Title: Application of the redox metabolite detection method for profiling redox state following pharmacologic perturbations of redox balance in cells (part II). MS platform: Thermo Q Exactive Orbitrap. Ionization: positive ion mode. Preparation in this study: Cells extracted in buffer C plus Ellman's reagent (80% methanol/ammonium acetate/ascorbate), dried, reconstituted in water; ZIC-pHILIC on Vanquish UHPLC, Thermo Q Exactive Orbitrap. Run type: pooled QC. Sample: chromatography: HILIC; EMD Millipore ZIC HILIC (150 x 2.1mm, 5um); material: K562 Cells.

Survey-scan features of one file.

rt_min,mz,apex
4.33,435.939,3.8e5
4.33,436.931,3.5e5
4.33,90.548,2.8e5
4.33,90.546,1.8e5
4.37,353.116,1.3e7
4.37,124.087,4.4e6
4.37,687.214,5.0e5
4.37,184.097,4.1e5
4.37,220.107,3.5e5
4.37,220.109,3.0e5
4.37,75.100,2.6e5
4.37,265.175,1.9e5
4.37,221.115,1.8e5
4.40,245.095,1.6e6
4.40,630.049,6.2e5
4.40,242.099,3.3e5
4.40,160.043,2.6e5
4.40,838.912,2.4e5
4.40,159.149,2.4e5
4.40,290.153,2.2e5
4.40,398.174,1.9e5
4.44,227.085,1.7e5
4.47,198.087,2.6e6
4.47,218.139,2.0e6
4.47,836.914,1.0e6
4.47,375.098,4.0e5
4.47,852.888,1.9e5
4.54,114.066,9.7e6
4.54,241.154,3.3e5
4.58,166.086,5.0e6
4.58,117.085,2.1e6
4.58,372.066,2.7e5
4.58,227.125,1.7e5
4.65,171.076,4.1e5
4.69,166.086,1.4e7
4.69,120.081,8.0e6
4.69,176.113,7.7e5
4.69,440.943,5.5e5
4.69,190.107,4.9e5
4.69,129.105,3.0e5
4.69,172.106,2.9e5
4.69,158.118,2.3e5
4.69,358.233,1.9e5
4.69,143.154,1.9e5
4.69,149.060,1.8e5
4.69,103.054,1.7e5
4.72,146.081,2.1e5
4.80,374.063,2.5e5
4.80,294.154,1.7e5
4.94,428.275,2.7e5
4.94,804.943,2.2e5
4.98,408.971,4.6e5
5.05,74.096,4.2e6
5.05,141.066,3.4e5
5.12,112.051,2.1e5
5.38,132.102,1.0e7
5.38,86.096,2.9e6
5.38,176.066,3.0e5
5.38,139.119,2.8e5
5.41,216.058,1.7e5
5.52,128.954,5.1e5
5.59,204.123,9.6e6
5.63,162.076,4.1e5
5.78,132.102,9.0e6
5.78,86.096,3.0e6
5.78,335.106,6.9e5
5.78,176.066,2.8e5
5.81,139.119,2.3e5
5.85,219.097,7.4e5
5.85,410.969,3.0e5
5.89,118.086,2.2e7
5.89,367.005,6.5e5
5.92,193.095,3.0e5
5.96,130.050,7.7e6
5.96,174.014,6.2e5
5.96,84.044,3.3e5
5.96,141.066,1.9e5
5.99,150.058,7.2e6
5.99,133.032,1.3e6
5.99,325.038,4.5e5
5.99,156.072,3.9e5
5.99,104.053,3.0e5
5.99,303.056,2.9e5
6.03,227.079,3.5e5
6.03,243.053,1.9e5
6.07,188.071,2.4e6
6.07,155.054,2.3e6
6.07,205.097,2.3e6
6.10,133.072,2.8e5
6.32,282.119,2.9e5
6.43,139.050,4.6e5
6.51,74.097,3.3e6
6.51,204.134,2.9e5
6.58,74.096,4.0e6
6.69,227.086,7.6e5
6.87,119.090,2.9e5
6.91,72.081,6.2e5
6.91,115.123,3.4e5
7.05,130.159,1.9e6
7.09,156.102,1.7e5
7.16,116.066,2.2e5
7.20,117.068,2.2e5
7.23,116.071,6.4e7
7.23,117.074,4.2e6
7.23,234.077,2.5e6
7.23,250.051,1.6e6
7.23,70.065,1.5e6
7.23,138.053,1.1e6
7.23,122.084,1.1e6
7.23,160.034,6.0e5
7.23,327.158,3.0e5
7.23,297.079,2.9e5
7.23,154.026,2.8e5
7.23,200.027,2.5e5
7.23,371.122,2.1e5
7.27,116.067,2.8e5
7.38,170.092,1.4e6
7.38,226.045,4.0e5
7.38,204.063,1.9e5
7.42,182.081,6.2e6
7.42,165.055,1.5e6
7.42,136.076,1.1e6
7.42,123.044,4.4e5
7.42,175.058,2.9e5
7.42,147.044,2.8e5
7.42,192.108,2.7e5
7.42,119.049,2.5e5
7.42,248.027,1.9e5
7.45,130.159,2.0e6
7.53,146.081,1.7e5
7.64,74.097,3.1e6
7.71,162.112,1.5e7
7.71,160.133,9.6e5
7.71,128.953,7.3e5
7.75,146.118,2.2e6
7.82,175.108,4.2e5
7.89,203.053,4.5e6
7.89,219.026,3.0e5
7.93,166.053,2.8e5
8.07,209.003,2.1e5
8.11,74.096,3.3e6
8.11,247.079,2.5e5
8.15,181.008,1.7e5
8.22,205.068,3.8e6
8.25,319.005,5.5e6
8.25,362.969,6.5e5
8.25,300.994,2.3e5
8.25,340.987,2.3e5
8.29,384.951,1.7e5
8.36,212.095,2.2e7
8.36,247.140,3.5e5
8.36,383.399,3.0e5
8.36,257.153,2.7e5
8.36,237.108,2.5e5
8.36,228.144,2.1e5
8.36,253.103,2.0e5
8.58,194.102,1.9e5
8.58,202.068,1.7e5
8.62,203.053,1.2e7
8.62,120.065,3.0e6
8.62,244.079,7.4e5
8.62,214.032,6.4e5
8.62,383.116,4.6e5
8.62,164.029,3.8e5
8.62,102.055,3.6e5
8.62,219.026,3.0e5
8.62,74.060,2.9e5
8.62,176.092,1.8e5
8.65,441.163,7.5e5
8.69,132.077,1.1e8
8.69,139.123,9.0e5
8.69,194.118,2.0e5
8.73,90.055,5.1e6
8.73,118.086,2.8e6
8.73,362.083,2.1e5
8.76,258.110,4.4e7
8.76,280.092,2.1e7
8.76,74.096,4.5e6
8.76,296.065,1.8e6
8.76,132.072,1.8e6
8.76,343.164,8.8e5
8.76,389.179,7.8e5
8.76,491.180,4.7e5
8.76,537.194,4.7e5
8.76,411.161,4.2e5
8.76,104.107,3.8e5
8.76,132.061,2.9e5
8.76,132.285,2.3e5
8.76,221.018,2.2e5
8.76,612.169,1.8e5
8.80,132.077,3.1e8
8.80,133.074,2.8e6
8.80,263.146,2.0e6
8.80,114.066,1.9e6
8.80,285.128,4.7e5
8.80,115.050,3.1e5
8.80,97.991,2.8e5
8.80,91.058,2.5e5
8.80,131.871,2.1e5
8.80,336.087,2.1e5
